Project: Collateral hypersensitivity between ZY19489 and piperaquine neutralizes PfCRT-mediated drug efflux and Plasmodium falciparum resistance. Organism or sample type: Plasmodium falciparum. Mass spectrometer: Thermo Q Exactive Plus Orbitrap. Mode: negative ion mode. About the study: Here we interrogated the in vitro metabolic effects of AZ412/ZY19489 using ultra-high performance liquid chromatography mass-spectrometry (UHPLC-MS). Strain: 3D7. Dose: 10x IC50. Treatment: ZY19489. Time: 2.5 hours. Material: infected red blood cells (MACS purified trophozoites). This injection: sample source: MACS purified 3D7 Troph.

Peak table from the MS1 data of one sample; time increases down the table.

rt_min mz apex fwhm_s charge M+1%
19.64 437.267 6.3e4 28 - -
19.64 465.146 5.6e4 2 - -
19.65 355.225 6.1e5 6 1 17
19.65 280.180 3.3e5 5 1 18
19.65 350.196 2.9e5 5 - -
19.65 359.212 2.6e5 6 1 24
19.65 373.245 2.3e5 13 - -
19.65 404.228 1.7e5 10 - -
19.65 551.408 1.3e5 5 - -
19.65 257.177 1.1e5 5 - -
19.65 258.172 8.4e4 6 - -
19.65 623.101 8.4e4 3 - -
19.65 441.171 8.3e4 4 - -
19.65 426.324 7.4e4 4 - -
19.65 564.403 6.6e4 3 - -
19.65 415.355 6.4e4 6 - -
19.65 328.240 5.9e4 3 - -
19.65 624.498 5.7e4 2 - -
19.66 294.209 3.0e5 13 1 20
19.66 536.372 2.1e5 5 1 32
19.66 279.161 1.6e5 5 - -
19.66 355.298 1.5e5 13 - -
19.66 393.350 1.1e5 6 - -
19.66 431.314 9.9e4 19 - -
19.66 403.232 7.4e4 10 - -
19.66 398.267 7.3e4 5 - -
19.66 469.330 7.2e4 5 - -
19.66 549.393 6.7e4 5 - -
19.66 385.236 6.6e4 10 - -
19.66 466.139 6.1e4 3 - -
19.66 400.271 5.7e4 13 - -
19.67 453.371 4.7e5 7 1 28
19.67 286.203 3.8e5 12 1 17
19.67 293.188 3.4e5 5 1 21
19.67 603.440 2.6e5 3 1 38
19.67 332.245 2.1e5 6 - -
19.67 385.180 1.8e5 5 - -
19.67 404.264 8.2e4 14 - -
19.67 356.265 7.0e4 11 - -
19.67 290.214 6.9e4 4 - -
19.67 250.154 6.8e4 3 - -
19.67 374.267 6.5e4 6 - -
19.67 250.201 6.1e4 2 - -
19.67 367.225 6.1e4 10 - -
19.67 404.246 5.7e4 3 - -
19.68 391.275 4.1e5 9 1 19
19.68 316.229 2.1e5 6 - -
19.68 439.268 1.0e5 5 - -
19.68 357.229 9.9e4 9 - -
19.68 644.467 9.8e4 3 - -
19.68 561.393 9.7e4 5 - -
19.68 392.318 7.5e4 5 - -
19.68 524.445 6.9e4 5 - -
19.68 429.327 6.0e4 3 - -
19.68 370.217 6.2e5 5 1 27
19.68 385.228 3.2e5 7 1 22
19.68 332.224 3.2e5 6 1 24
19.68 336.219 2.6e5 35 1 24
19.68 440.265 2.2e5 6 - -
19.68 494.398 1.5e5 6 - -
19.68 396.241 1.5e5 37 - -
19.68 405.260 1.2e5 15 - -
19.68 388.234 1.2e5 7 - -
19.68 325.203 1.1e5 13 - -
19.68 368.293 9.5e4 6 - -
19.68 661.555 9.2e4 6 - -
19.68 258.208 8.7e4 7 - -
19.68 345.277 7.7e4 13 - -
19.68 410.275 7.3e4 10 - -
19.68 269.224 6.9e4 5 - -
19.68 364.262 6.5e4 7 - -
19.68 397.236 5.8e4 6 - -
19.68 321.214 5.6e4 4 - -
19.69 371.256 5.1e5 10 1 20
19.69 318.230 2.5e5 10 - -
19.70 386.212 1.6e5 6 - -
19.70 526.497 1.2e5 5 - -
19.70 293.225 9.8e4 8 - -
19.70 281.188 5.6e4 4 - -
19.71 285.127 5.0e5 5 1 15
19.71 322.240 2.0e5 13 - -
19.71 331.181 1.4e5 11 - -
19.71 425.267 1.4e5 43 - -
19.71 427.355 1.2e5 13 - -
19.71 392.210 1.2e5 5 - -
19.71 347.212 1.2e5 10 - -
19.71 292.206 1.1e5 4 - -
19.71 416.303 9.3e4 4 - -
19.71 523.340 7.4e4 10 - -
19.71 379.225 7.3e4 14 - -
19.71 343.225 7.2e4 11 - -
19.72 292.193 6.0e5 6 1 17
19.72 305.209 3.0e5 5 - -
19.72 364.251 2.4e5 11 1 26
19.72 385.309 2.4e5 21 - -
19.72 347.235 2.0e5 23 - -
19.72 361.228 1.7e5 10 - -
19.72 328.170 1.7e5 6 - -
19.72 435.271 1.5e5 5 - -
19.72 323.272 1.3e5 32 - -
19.72 294.220 1.3e5 5 - -
19.72 354.240 1.1e5 6 - -
19.72 365.223 1.1e5 4 - -
19.72 434.274 9.4e4 4 - -
19.72 331.225 7.6e4 8 - -
19.72 326.254 6.0e4 5 - -
19.72 374.235 5.7e4 4 - -
19.73 464.303 2.1e5 5 1 29
19.73 296.224 1.9e5 7 - -
19.73 336.215 8.6e4 11 - -
19.73 377.246 8.6e4 68 - -
19.73 444.309 7.1e4 8 - -
19.73 341.210 6.1e4 15 - -
19.73 362.212 6.0e4 9 - -
19.73 404.222 5.6e4 2 - -
19.74 316.170 2.9e5 6 - -
19.74 503.244 9.4e4 4 - -
19.74 393.230 9.2e4 4 - -
19.74 309.256 8.4e4 11 - -
19.74 664.445 7.5e4 3 - -
19.74 401.223 6.8e4 10 - -
19.74 343.214 5.7e4 3 - -
19.75 622.398 1.7e5 4 - -
19.75 307.204 1.1e5 8 - -
19.75 318.167 8.9e4 6 - -
19.75 441.251 8.5e4 3 - -
19.75 507.345 7.1e4 4 - -
19.75 421.242 5.8e4 2 - -
19.76 251.153 5.4e5 5 1 14
19.76 449.175 4.6e5 6 1 29
19.76 459.204 4.3e5 6 1 24
19.76 384.241 3.9e5 6 1 22
19.76 457.403 3.7e5 19 1 29
19.76 341.217 2.8e5 6 - -
19.76 477.248 1.8e5 5 - -
19.76 438.288 1.5e5 9 - -
19.76 403.261 1.3e5 7 - -
19.76 276.198 1.2e5 9 - -
19.76 407.270 1.2e5 23 - -
19.76 521.361 1.1e5 6 - -
19.76 389.246 1.1e5 11 - -
19.76 433.272 1.0e5 53 - -
19.76 426.343 1.0e5 8 - -
19.76 433.358 1.0e5 5 - -
19.76 456.302 9.4e4 4 - -
19.76 406.262 9.4e4 17 - -
19.76 420.325 9.4e4 6 - -
19.76 391.239 7.7e4 9 - -
19.76 669.166 6.9e4 3 - -
19.76 426.299 6.8e4 6 - -
19.76 501.251 6.8e4 3 - -
19.76 418.262 5.9e4 6 - -
19.76 360.196 5.7e4 5 - -
19.77 722.560 5.6e5 4 1 51
19.77 362.283 2.6e5 7 1 28
19.77 326.296 1.1e5 6 - -
19.77 419.233 9.9e4 9 - -
19.77 375.207 9.3e4 10 - -
19.77 640.352 8.1e4 4 - -
19.77 288.219 7.7e4 6 - -
19.77 307.042 7.5e4 37 - -
19.77 422.257 5.9e4 10 - -
19.78 740.513 6.2e5 4 1 46
19.78 373.228 1.9e5 7 - -
19.78 607.508 1.9e5 5 1 39
19.78 350.283 1.2e5 6 - -
19.78 358.217 1.0e5 22 - -
19.78 805.597 8.6e4 3 - -
19.78 362.246 7.9e4 7 - -
19.78 440.323 7.7e4 6 - -
19.78 376.234 7.0e4 5 - -
19.79 290.177 3.4e5 9 1 19
19.79 313.214 3.2e5 20 1 16
19.79 386.256 2.2e5 21 - -
19.79 445.322 1.4e5 9 - -
19.79 306.185 1.4e5 10 - -
19.79 250.201 8.5e4 4 - -
19.79 430.339 8.1e4 5 - -
19.79 285.227 7.8e4 7 - -
19.79 680.597 7.6e4 3 - -
19.79 283.204 6.7e4 14 - -
19.79 457.366 6.7e4 12 - -
19.79 368.257 6.5e4 3 - -
19.80 422.296 6.2e5 6 1 20
19.80 277.145 4.6e5 5 1 17
19.80 609.523 4.4e5 4 1 38
19.80 408.311 3.9e5 6 1 22
19.80 653.622 3.6e5 5 1 50
19.80 515.369 3.0e5 7 1 33
19.80 291.161 2.6e5 5 - -
19.80 662.587 2.0e5 4 - -
19.80 597.523 1.3e5 5 - -
19.80 611.540 1.3e5 4 - -
19.80 595.508 1.1e5 4 - -
19.80 304.170 9.7e4 6 - -
19.80 593.528 9.6e4 3 - -
19.80 485.434 7.9e4 3 - -
19.80 446.348 7.1e4 2 - -
19.80 636.534 6.8e4 3 - -
19.80 692.561 6.7e4 2 - -
19.80 311.188 6.6e4 2 - -
19.80 389.319 6.2e4 3 - -
19.80 489.215 6.0e4 7 - -
19.80 647.539 6.0e4 3 - -
19.80 555.476 5.9e4 2 - -
19.81 372.277 2.0e5 6 - -
19.81 514.373 1.7e5 7 - -
19.81 626.550 1.3e5 6 - -
19.81 350.175 1.1e5 7 - -
19.81 255.197 1.0e5 11 - -
19.81 356.318 9.4e4 22 - -
19.81 402.341 9.0e4 5 - -
19.81 345.233 8.4e4 9 - -
19.81 675.604 8.2e4 3 - -
19.81 649.555 8.1e4 2 - -
19.81 384.267 7.7e4 3 - -
19.81 386.329 7.1e4 7 - -
19.81 320.188 5.9e4 18 - -
19.82 265.182 2.2e5 5 - -
19.82 542.368 1.5e5 6 - -
19.82 329.209 1.0e5 6 - -
19.82 340.233 7.0e4 3 - -
19.83 403.275 4.6e5 5 1 20
19.83 543.364 3.0e5 5 1 30
19.83 374.275 9.4e4 7 - -
19.83 481.349 9.0e4 8 - -
19.83 326.316 8.8e4 6 - -
19.83 428.322 8.1e4 4 - -
19.83 277.193 7.5e4 11 - -
19.83 286.167 6.2e4 5 - -
19.83 414.288 6.2e4 2 - -
19.83 362.256 6.0e4 2 - -
19.83 419.257 5.9e4 7 - -
19.84 487.302 4.9e5 5 1 29
19.84 439.355 4.5e5 9 1 29
19.84 421.272 4.2e5 6 1 28
19.84 311.235 3.0e5 17 1 21
19.84 486.306 2.5e5 5 - -
19.84 285.219 2.2e5 11 - -
19.84 471.382 2.1e5 10 1 34
19.84 351.225 2.0e5 5 - -
19.84 321.196 1.5e5 10 - -
19.84 346.204 1.5e5 6 - -
19.84 342.266 1.5e5 7 - -
19.84 457.292 9.6e4 3 - -
19.84 311.207 7.6e4 6 - -
19.84 447.337 7.5e4 3 - -
19.84 430.302 7.1e4 21 - -
19.84 463.283 5.8e4 5 - -
19.85 412.272 3.8e5 8 1 25
19.85 523.413 1.7e5 11 - -
19.86 314.235 3.3e5 6 1 19
19.86 375.251 9.0e4 5 - -
19.86 400.319 8.9e4 5 - -
19.86 608.539 8.0e4 3 - -
19.86 372.260 7.3e4 4 - -
19.86 398.312 7.0e4 6 - -
19.86 508.377 6.2e4 5 - -
19.86 411.361 5.9e4 4 - -
19.87 290.190 1.1e5 3 - -
19.87 346.261 5.6e4 6 - -
19.88 313.251 5.4e5 6 1 19
19.88 281.224 5.1e5 5 1 19
19.88 365.282 2.5e5 6 - -
19.88 319.217 1.8e5 6 - -
19.88 471.363 1.8e5 6 - -
19.88 373.236 1.7e5 15 - -
19.88 250.182 1.7e5 6 - -
19.88 394.309 1.2e5 6 - -
19.88 454.302 7.6e4 3 - -
19.88 473.361 5.7e4 5 - -
19.89 256.193 5.2e5 6 1 15
19.89 525.393 2.7e5 5 1 31
19.89 503.408 2.0e5 3 - -
19.89 485.398 1.8e5 4 - -
19.89 557.492 1.7e5 5 - -
19.89 530.419 1.6e5 5 - -
19.89 349.222 1.6e5 5 - -
19.89 919.234 1.6e5 6 1 51
19.89 459.113 9.8e4 5 - -
19.89 544.435 9.1e4 3 - -
19.89 581.419 9.0e4 6 - -
19.89 540.440 8.9e4 3 - -
19.89 554.419 8.7e4 5 - -
19.89 429.254 8.5e4 6 - -
19.89 499.377 8.4e4 6 - -
19.89 301.214 8.3e4 6 - -
19.89 390.230 8.1e4 29 - -
19.89 624.462 7.6e4 3 - -
19.89 376.214 7.3e4 12 - -
19.89 316.229 7.1e4 8 - -
19.89 319.240 6.8e4 4 - -
19.89 495.382 6.2e4 9 - -
19.89 298.164 6.0e4 3 - -
19.89 283.112 5.9e4 6 - -
19.90 326.166 6.1e5 5 1 12
19.90 279.245 6.0e5 5 1 19
19.90 312.181 5.5e5 6 1 14
19.90 401.259 5.5e5 6 1 21
19.90 291.198 4.3e5 5 - -
19.90 483.344 4.0e5 4 1 24
19.90 350.218 3.0e5 5 - -
19.90 514.424 3.0e5 4 1 31
19.90 596.467 1.9e5 4 - -
19.90 459.346 1.8e5 5 - -
19.90 501.393 1.5e5 4 - -
19.90 582.451 1.4e5 8 - -
19.90 426.324 1.4e5 5 - -
19.90 497.398 1.4e5 7 - -
19.90 566.456 1.3e5 6 - -
19.90 583.435 1.2e5 5 - -
19.90 529.387 1.2e5 5 - -
19.90 480.382 1.1e5 3 - -
19.90 321.256 1.0e5 36 - -
19.90 288.136 9.8e4 3 - -
19.90 600.462 9.5e4 3 - -
19.90 269.132 9.0e4 3 - -
19.90 542.419 8.7e4 3 - -
19.90 540.403 7.9e4 4 - -
19.90 580.435 7.7e4 5 - -
19.90 494.398 7.3e4 7 - -
19.90 510.393 6.4e4 4 - -
19.90 332.188 4.0e5 6 1 21
19.90 334.209 3.2e5 5 - -
19.90 511.377 2.5e5 5 1 33
19.90 389.304 1.7e5 5 - -
19.90 510.429 1.5e5 3 - -
19.90 584.467 1.4e5 5 - -
19.90 562.453 8.6e4 3 - -
19.90 556.435 8.5e4 3 - -
19.90 528.403 7.1e4 3 - -
19.90 443.351 7.1e4 14 - -
19.90 516.403 6.5e4 3 - -
19.90 509.398 5.9e4 5 - -
19.90 405.209 5.8e4 2 - -
19.91 513.393 4.5e5 5 1 33
19.91 568.435 1.5e5 5 - -
19.91 598.446 1.0e5 4 - -
19.91 496.414 1.0e5 6 - -
19.91 570.451 8.0e4 3 - -
19.91 553.424 7.7e4 5 - -
19.91 457.330 7.2e4 5 - -
19.91 406.238 5.7e4 6 - -
19.91 528.440 5.7e4 3 - -
19.92 487.413 5.0e5 3 1 27
19.92 483.382 3.9e5 5 1 28
19.92 515.408 2.4e5 5 1 28
19.92 263.166 2.2e5 6 - -
19.92 586.482 1.3e5 3 - -
19.92 539.408 1.1e5 5 - -
19.92 564.440 7.1e4 5 - -
19.92 389.223 6.7e4 19 - -
19.92 424.308 6.4e4 5 - -
19.93 479.387 3.1e5 6 - -
19.93 292.206 2.4e5 6 - -
19.93 567.440 2.1e5 6 1 33
19.93 531.403 1.5e5 6 - -
19.93 535.375 9.2e4 3 - -
19.93 426.251 7.5e4 12 - -
19.94 256.229 4.5e5 5 1 18
19.94 663.369 2.3e5 3 1 40
19.94 612.333 2.1e5 5 1 32
19.94 385.180 1.3e5 5 - -
19.94 324.256 1.2e5 14 - -
19.94 355.169 1.1e5 5 - -
19.94 569.130 1.0e5 3 - -
19.94 283.192 8.5e4 17 - -
19.94 294.203 8.3e4 5 - -
19.94 448.175 8.1e4 3 - -
19.95 369.314 2.2e5 9 - -
19.95 561.144 1.4e5 4 - -
19.95 753.449 7.4e4 4 - -
19.95 831.389 6.7e4 2 - -
19.95 344.201 5.7e4 2 - -
19.96 617.456 4.9e5 4 1 38
19.96 308.224 2.8e5 12 1 21
19.96 345.241 1.8e5 23 - -
19.96 378.197 1.3e5 5 - -
19.96 473.232 1.2e5 5 - -
19.96 509.361 1.0e5 7 - -
19.96 474.372 9.3e4 5 - -
19.96 480.390 9.3e4 6 - -
19.96 428.267 8.5e4 32 - -
19.96 539.445 8.5e4 3 - -
19.96 416.225 8.3e4 3 - -
19.96 527.204 8.3e4 3 - -
19.96 455.278 7.8e4 10 - -
19.96 319.189 7.8e4 6 - -
19.96 650.477 7.8e4 5 - -
19.96 561.393 7.7e4 4 - -
19.96 624.534 6.7e4 3 - -
19.96 346.225 6.2e4 13 - -
19.96 335.243 6.1e4 3 - -
19.96 264.161 5.9e4 7 - -
19.96 563.408 5.7e4 4 - -
19.97 387.237 5.8e5 5 1 14
19.97 279.209 4.7e5 7 1 16
19.97 364.212 2.5e5 5 - -
19.97 404.222 1.3e5 6 - -
19.97 619.472 1.2e5 4 - -
